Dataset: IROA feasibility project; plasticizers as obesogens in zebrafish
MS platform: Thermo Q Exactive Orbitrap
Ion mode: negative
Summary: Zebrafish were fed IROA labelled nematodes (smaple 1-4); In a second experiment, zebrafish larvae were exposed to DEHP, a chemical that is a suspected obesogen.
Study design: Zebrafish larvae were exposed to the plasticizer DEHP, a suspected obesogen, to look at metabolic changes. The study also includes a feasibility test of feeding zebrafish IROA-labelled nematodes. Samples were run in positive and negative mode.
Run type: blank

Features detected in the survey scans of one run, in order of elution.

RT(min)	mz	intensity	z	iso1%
7.20	175.062	2.5e4	-	-
7.20	193.073	2.2e4	-	-
7.20	178.062	1.7e4	-	-
7.20	149.035	1.5e4	-	-
7.20	249.063	9.3e3	-	-
7.20	142.062	9.0e3	-	-
7.20	228.026	8.4e3	-	-
7.20	98.036	1.9e4	-	-
7.20	238.878	1.2e4	-	-
7.21	84.028	2.3e4	-	-
7.21	85.012	1.5e4	-	-
7.21	201.077	1.1e4	-	-
7.22	96.009	4.8e4	-	-
7.22	176.046	2.0e4	-	-
7.22	113.017	1.1e4	-	-
7.23	118.966	1.2e4	-	-
7.23	164.836	1.1e4	-	-
7.24	95.025	5.4e4	-	-
7.24	90.009	1.1e4	-	-
7.24	188.933	9.9e3	-	-
7.25	144.943	1.1e4	-	-
7.25	92.007	7.9e4	-	-
7.25	89.074	2.0e4	-	-
7.25	96.032	1.2e4	-	-
7.25	238.878	1.2e4	-	-
7.26	88.900	2.0e4	-	-
7.26	112.979	9.9e3	-	-
7.26	90.912	9.9e3	-	-
7.26	219.088	9.8e3	-	-
7.27	167.058	1.3e4	-	-
7.27	153.050	9.0e3	-	-
7.27	108.056	8.9e3	-	-
7.27	203.058	1.0e4	-	-
7.27	113.018	1.2e4	-	-
7.27	217.998	8.9e3	-	-
7.27	233.068	8.8e3	-	-
7.27	514.894	8.4e3	-	-
7.28	238.990	9.4e3	-	-
7.28	167.033	9.2e3	-	-
7.28	269.855	8.5e3	-	-
7.29	230.955	8.9e3	-	-
7.29	89.075	2.4e4	-	-
7.29	150.983	9.0e3	-	-
7.30	91.093	1.1e4	-	-
7.30	113.111	9.8e3	-	-
7.30	188.332	1.2e4	-	-
7.30	171.002	1.2e4	-	-
7.31	189.984	2.5e4	-	-
7.31	167.057	1.2e4	-	-
7.31	223.083	9.7e3	-	-
7.32	198.997	9.1e3	-	-
7.33	218.986	8.8e3	-	-
7.33	111.009	1.1e4	-	-
7.33	112.979	1.0e4	-	-
7.34	92.007	7.9e4	-	-
7.34	89.009	2.4e4	-	-
7.34	89.007	1.9e4	-	-
7.34	95.025	6.5e4	-	-
7.34	91.030	2.2e4	-	-
7.34	123.039	8.8e3	-	-
7.35	148.051	4.9e4	-	-
7.35	164.047	4.8e4	-	-
7.35	150.067	2.2e4	-	-
7.35	112.051	1.5e4	-	-
7.35	151.063	1.3e4	-	-
7.35	283.069	1.0e4	-	-
7.35	88.966	2.3e4	-	-
7.36	221.801	1.2e4	-	-
7.36	225.796	8.4e3	-	-
7.36	138.860	1.6e4	-	-
7.36	223.798	1.5e4	-	-
7.36	113.018	1.1e4	-	-
7.36	305.941	1.0e4	-	-
7.36	200.985	9.1e3	-	-
7.36	114.936	4.2e4	-	-
7.36	126.039	1.1e4	-	-
7.36	79.029	9.5e3	-	-
7.37	125.900	5.7e4	-	-
7.37	116.934	2.1e4	-	-
7.37	161.046	1.9e4	-	-
7.37	209.068	1.6e4	-	-
7.37	113.016	1.0e4	-	-
7.37	87.008	5.4e4	-	-
7.37	127.897	1.6e4	-	-
7.37	187.062	1.2e4	-	-
7.37	168.078	1.0e4	-	-
7.38	92.007	7.4e4	-	-
7.38	96.009	4.2e4	-	-
7.38	182.921	1.9e4	-	-
7.38	127.996	1.4e4	-	-
7.38	197.068	1.1e4	-	-
7.38	190.001	9.8e3	-	-
7.38	98.906	8.6e3	-	-
7.38	124.051	6.1e4	-	-
7.38	172.098	9.3e3	-	-
7.39	140.047	6.9e4	-	-
7.39	134.036	5.9e4	-	-
7.39	196.073	1.4e4	-	-
7.39	176.057	8.4e3	-	-
7.39	112.989	4.9e4	-	-
7.39	180.923	3.0e4	-	-
7.39	130.051	1.4e4	-	-
7.39	232.944	9.7e3	-	-
7.39	217.998	9.1e3	-	-
7.40	202.991	1.7e4	-	-
7.40	162.067	1.3e4	-	-
7.40	92.007	7.5e4	-	-
7.40	197.999	1.2e4	-	-
7.40	133.041	1.2e4	-	-
7.40	82.041	8.5e3	-	-
7.41	89.010	1.9e4	-	-
7.42	89.075	1.8e4	-	-
7.42	88.899	1.5e4	-	-
7.42	91.094	1.2e4	-	-
7.42	90.912	9.8e3	-	-
7.42	85.012	8.9e3	-	-
7.44	269.855	9.9e3	-	-
7.46	112.979	1.5e4	-	-
7.46	200.985	8.5e3	-	-
7.47	95.025	4.2e4	-	-
7.48	99.019	6.9e4	-	-
7.48	197.981	9.3e3	-	-
7.49	130.041	2.5e4	-	-
7.49	113.017	1.1e4	-	-
7.49	92.007	7.0e4	-	-
7.50	95.025	4.6e4	-	-
7.51	207.052	1.0e4	-	-
7.51	94.995	9.7e3	-	-
7.52	89.010	2.0e4	-	-
7.52	123.056	2.2e4	-	-
7.52	90.998	1.2e4	-	-
7.53	189.078	1.5e4	-	-
7.53	90.009	1.2e4	-	-
7.53	149.035	1.1e4	-	-
7.54	173.047	8.7e3	-	-
7.55	95.025	4.6e4	-	-
7.55	231.932	2.0e4	-	-
7.55	136.910	1.2e4	-	-
7.55	92.025	7.4e4	-	-
7.56	88.966	1.9e4	-	-
7.56	112.979	1.3e4	-	-
7.56	89.075	1.3e4	-	-
7.56	88.899	1.1e4	-	-
7.56	92.007	7.4e4	-	-
7.56	99.019	6.4e4	-	-
7.57	163.063	3.4e4	-	-
7.57	149.047	1.9e4	-	-
7.58	98.024	7.5e4	-	-
7.58	177.078	1.1e4	-	-
7.58	238.990	9.3e3	-	-
7.58	96.960	4.5e4	-	-
7.58	89.075	1.4e4	-	-
7.58	84.020	1.3e4	-	-
7.58	91.094	1.0e4	-	-
7.59	92.007	7.0e4	-	-
7.60	97.040	4.7e4	-	-
7.60	107.036	3.9e4	-	-
7.60	132.057	1.9e4	-	-
7.60	112.989	5.2e4	-	-
7.61	138.067	1.7e4	-	-
7.62	95.025	4.3e4	-	-
7.62	89.007	1.5e4	-	-
7.62	147.067	1.1e4	-	-
7.63	120.057	3.4e4	-	-
7.64	90.998	1.2e4	-	-
7.65	95.025	4.2e4	-	-
7.66	112.979	1.2e4	-	-
7.67	92.007	7.3e4	-	-
7.67	96.960	4.7e4	-	-
7.68	202.992	2.0e4	-	-
7.69	118.041	2.0e4	-	-
7.69	133.052	1.2e4	-	-
7.70	99.019	5.3e4	-	-
7.72	88.967	1.2e4	-	-
7.72	112.956	9.1e3	-	-
7.73	104.025	1.1e4	-	-
7.73	318.830	1.0e4	-	-
7.74	95.025	4.2e4	-	-
7.74	89.010	1.5e4	-	-
7.75	99.019	5.1e4	-	-
7.75	87.008	4.5e4	-	-
7.76	112.979	1.1e4	-	-
7.76	225.007	1.3e4	-	-
7.76	238.878	1.2e4	-	-
7.76	89.011	1.0e4	-	-
7.76	199.937	8.4e3	-	-
7.77	95.025	4.0e4	-	-
7.77	226.047	8.4e3	-	-
7.79	121.052	1.9e4	-	-
7.79	205.073	1.1e4	-	-
7.80	92.007	7.4e4	-	-
7.80	131.071	2.1e4	-	-
7.80	95.025	3.9e4	-	-
7.80	107.044	1.8e4	-	-
7.80	88.966	1.2e4	-	-
7.81	87.008	4.4e4	-	-
7.81	90.992	3.1e4	-	-
7.82	90.998	1.9e4	-	-
7.83	75.008	3.6e4	-	-
7.84	95.025	3.9e4	-	-
7.85	326.903	8.5e3	-	-
7.85	154.974	1.7e4	-	-
7.86	91.030	1.9e4	-	-
7.86	203.093	9.9e3	-	-
7.88	92.025	6.3e4	-	-
7.88	201.077	1.5e4	-	-
7.88	159.066	4.7e4	-	-
7.89	157.051	1.0e4	-	-
7.89	294.885	1.2e4	-	-
7.90	92.007	7.6e4	-	-
7.90	92.025	6.7e4	-	-
7.90	99.019	4.3e4	-	-
7.90	144.041	9.5e3	-	-
7.90	174.896	8.4e3	-	-
7.91	72.993	6.0e4	-	-
7.92	109.004	1.1e4	-	-
7.93	137.024	1.8e4	-	-
7.93	190.002	1.5e4	-	-
7.94	96.960	4.7e4	-	-
7.94	90.981	1.4e4	-	-
7.95	90.009	9.3e3	-	-
7.95	452.923	8.6e3	-	-
7.95	188.994	1.7e4	-	-
7.96	98.024	5.0e4	-	-
7.96	95.025	3.5e4	-	-
7.96	131.036	2.2e4	-	-
7.97	113.019	1.2e4	-	-
7.98	349.070	1.0e4	-	-
7.99	90.998	1.7e4	-	-
7.99	359.098	1.5e4	-	-
7.99	112.979	1.4e4	-	-
8.00	92.025	5.7e4	-	-
8.00	112.989	5.3e4	-	-
8.00	92.007	8.1e4	-	-
8.01	87.008	3.9e4	-	-
8.01	181.976	9.4e3	-	-
8.01	72.992	5.1e4	-	-
8.01	95.025	3.4e4	-	-
8.01	91.030	1.6e4	-	-
8.03	92.025	6.1e4	-	-
8.06	121.030	5.5e4	-	-
8.08	92.025	6.0e4	-	-
8.08	212.979	2.3e4	-	-
8.09	168.989	2.6e4	-	-
8.10	89.024	2.8e4	-	-
8.10	112.979	1.5e4	-	-
8.10	87.008	4.3e4	-	-
8.11	160.052	1.0e4	-	-
8.11	112.989	5.4e4	-	-
8.12	166.022	1.8e4	-	-
8.12	233.006	9.1e3	-	-
8.13	72.993	4.3e4	-	-
8.13	185.082	1.1e4	-	-
8.13	203.093	1.3e4	-	-
8.14	92.025	5.2e4	-	-
8.15	90.998	1.7e4	-	-
8.15	154.898	1.1e4	-	-
8.15	151.012	9.2e3	-	-
8.16	213.964	1.7e4	-	-
8.16	112.979	1.5e4	-	-
8.17	187.993	1.3e4	-	-
8.18	164.957	6.6e4	-	-
8.19	197.009	8.9e3	-	-
8.20	188.933	1.1e4	-	-
8.20	115.051	8.4e3	-	-
8.20	98.024	4.1e4	-	-
8.20	91.030	1.3e4	-	-
8.20	191.989	1.2e4	-	-
8.22	72.992	3.8e4	-	-
8.22	234.912	1.4e4	-	-
8.22	168.078	8.9e3	-	-
8.22	173.047	8.4e3	-	-
8.23	92.025	5.5e4	-	-
8.24	306.924	1.3e4	-	-
8.25	186.113	2.4e4	-	-
8.26	92.025	5.3e4	-	-
8.26	90.998	1.8e4	-	-
8.27	91.029	1.3e4	-	-
8.27	112.040	9.7e3	-	-
8.29	90.982	1.2e4	-	-
8.29	112.989	5.6e4	-	-
8.29	302.899	8.9e3	-	-
8.31	92.007	7.7e4	-	-
8.31	92.025	5.1e4	-	-
8.33	247.119	2.7e4	-	-
8.33	147.068	8.6e3	-	-
8.36	320.887	1.3e4	-	-
8.37	304.914	7.7e4	-	-
8.38	92.025	5.0e4	-	-
8.39	166.924	5.5e4	-	-
8.39	87.008	3.8e4	-	-
8.39	246.936	8.5e3	-	-
8.40	196.941	8.6e3	-	-
8.40	90.998	1.6e4	-	-
8.41	92.025	4.9e4	1	5
8.41	185.082	1.3e4	-	-
8.42	217.108	1.0e4	-	-
8.42	215.092	9.6e3	-	-
8.44	126.881	8.8e3	-	-
8.46	160.976	1.8e4	-	-
8.46	151.013	1.1e4	-	-
8.46	192.929	8.4e3	-	-
8.47	187.097	2.7e4	-	-
8.49	112.979	1.9e4	-	-
8.49	98.024	2.9e4	-	-
8.50	92.025	4.8e4	-	-
8.50	481.265	1.5e4	-	-
8.52	91.030	1.3e4	-	-
8.53	92.025	4.6e4	-	-
8.54	96.960	4.5e4	-	-
8.54	144.943	1.1e4	-	-
8.55	92.025	4.9e4	-	-
8.55	361.224	4.0e4	1	20
8.55	198.989	1.6e4	-	-
8.57	72.993	2.4e4	-	-
8.57	112.979	1.7e4	-	-
8.58	257.034	1.4e4	-	-
8.58	263.051	1.2e4	-	-
8.58	195.064	6.2e4	1	5
8.59	90.998	1.9e4	-	-
8.60	175.016	9.1e3	-	-
8.61	92.928	1.6e4	-	-
8.61	215.128	1.0e4	-	-
8.62	154.929	1.0e4	-	-
8.62	175.097	4.4e4	-	-
8.62	91.029	1.3e4	-	-
8.63	372.902	2.3e4	-	-
8.64	174.896	9.3e3	-	-
8.64	92.025	4.7e4	1	4
8.65	361.224	5.5e4	1	19
8.65	95.025	1.8e4	-	-
8.66	113.016	1.5e4	-	-
8.66	174.893	8.5e3	-	-
8.67	176.960	3.7e4	-	-
8.67	82.971	1.5e4	-	-
8.69	78.958	1.6e4	-	-
8.69	97.040	2.1e4	-	-
8.69	440.888	1.9e4	-	-
8.69	91.030	1.2e4	-	-
8.70	92.025	4.8e4	-	-
8.71	181.977	9.0e3	-	-
8.71	232.915	3.2e4	-	-
8.72	89.991	1.4e4	-	-
8.72	178.949	6.1e4	-	-
8.72	92.025	4.5e4	-	-
8.72	429.210	1.4e4	-	-
8.73	359.176	9.1e3	-	-
8.73	217.108	3.1e4	-	-
8.73	187.097	2.6e4	-	-
8.73	72.992	1.7e4	-	-
8.74	261.135	1.8e4	-	-
8.74	212.979	1.2e4	-	-
8.74	112.989	5.8e4	-	-
8.74	82.971	1.3e4	-	-
8.75	92.025	5.4e4	-	-
8.75	145.087	1.3e4	-	-
8.75	255.019	1.0e4	-	-
8.75	228.994	3.4e4	-	-
8.75	127.076	2.2e4	-	-
8.75	130.984	1.5e4	-	-
8.76	157.087	2.7e4	-	-
8.77	481.264	1.9e4	-	-
8.77	78.958	1.6e4	-	-
8.77	92.025	5.0e4	-	-
8.79	239.054	2.4e4	-	-
8.79	89.024	2.7e4	-	-
8.79	172.069	2.6e4	-	-
8.79	288.936	8.9e3	-	-
8.80	243.946	1.7e4	-	-
8.82	90.998	1.9e4	-	-
8.82	92.928	1.5e4	-	-
8.82	232.944	1.2e4	-	-
8.83	88.003	7.4e4	-	-
8.83	305.162	1.4e4	-	-
8.86	92.025	4.7e4	-	-
8.86	88.003	7.1e4	-	-
8.86	93.007	3.6e4	-	-
8.88	126.881	8.9e3	-	-
8.88	201.114	3.0e4	-	-
8.88	83.036	1.6e4	-	-
8.89	92.025	4.4e4	-	-
8.89	259.119	1.6e4	-	-
8.89	200.129	9.3e3	-	-
8.89	110.025	8.4e3	-	-
8.89	176.952	1.9e4	-	-
8.90	91.026	1.5e4	-	-
8.90	329.122	1.1e4	-	-
8.91	139.052	9.7e3	-	-
8.94	238.878	1.0e4	-	-
8.94	361.224	4.9e4	1	23
8.94	92.025	4.8e4	-	-
8.94	135.045	8.4e3	-	-
8.95	92.928	1.5e4	-	-
8.95	179.035	9.2e3	-	-
8.96	90.998	2.0e4	-	-
8.97	72.993	1.3e4	-	-
8.99	259.119	1.3e4	-	-
9.00	172.868	1.1e4	-	-
9.01	92.025	4.4e4	-	-
9.01	185.082	1.2e4	-	-
